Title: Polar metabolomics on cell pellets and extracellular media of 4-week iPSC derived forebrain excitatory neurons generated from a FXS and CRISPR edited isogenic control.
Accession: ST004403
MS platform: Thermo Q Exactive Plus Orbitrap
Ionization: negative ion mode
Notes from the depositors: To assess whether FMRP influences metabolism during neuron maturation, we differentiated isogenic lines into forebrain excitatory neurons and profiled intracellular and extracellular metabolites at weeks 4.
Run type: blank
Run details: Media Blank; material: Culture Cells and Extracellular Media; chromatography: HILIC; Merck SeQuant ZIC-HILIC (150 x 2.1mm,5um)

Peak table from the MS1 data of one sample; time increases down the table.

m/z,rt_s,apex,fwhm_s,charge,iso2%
148.014,310,2.7e5,9,-,-
122.054,310,2.7e5,6,-,-
167.045,310,2.7e5,13,-,-
154.025,310,2.6e5,23,-,-
156.031,310,2.5e5,21,-,-
203.076,310,2.5e5,6,-,-
112.998,310,2.4e5,13,-,-
156.041,310,2.3e5,7,-,-
173.057,310,2.2e5,6,-,-
85.028,310,2.0e5,37,-,-
133.015,310,2.0e5,11,-,-
219.052,310,2.0e5,16,-,-
147.075,310,2.0e5,11,-,-
202.062,310,1.8e5,16,-,-
125.054,310,1.8e5,7,-,-
142.061,310,1.8e5,10,-,-
195.088,310,1.7e5,10,-,-
153.041,310,1.5e5,6,-,-
161.035,310,1.5e5,6,-,-
262.085,310,1.5e5,6,-,-
228.100,310,1.5e5,9,-,-
82.048,310,1.4e5,7,-,-
229.092,310,1.4e5,4,-,-
222.063,310,1.3e5,6,-,-
227.057,310,1.3e5,4,-,-
243.064,310,1.3e5,4,-,-
115.039,311,2.8e5,58,-,-
240.108,311,1.3e5,4,-,-
283.164,313,1.9e5,7,-,-
313.931,314,1.4e5,6,-,-
137.103,316,3.1e5,17,-,-
130.091,316,2.7e5,7,-,-
124.039,316,2.6e5,10,-,-
217.109,316,2.3e5,17,-,-
199.170,316,2.1e5,14,-,-
211.081,316,1.9e5,16,-,-
174.086,316,1.8e5,6,-,-
122.043,316,1.3e5,7,-,-
322.069,317,5.6e5,5,-,-
209.949,317,5.5e5,7,-,-
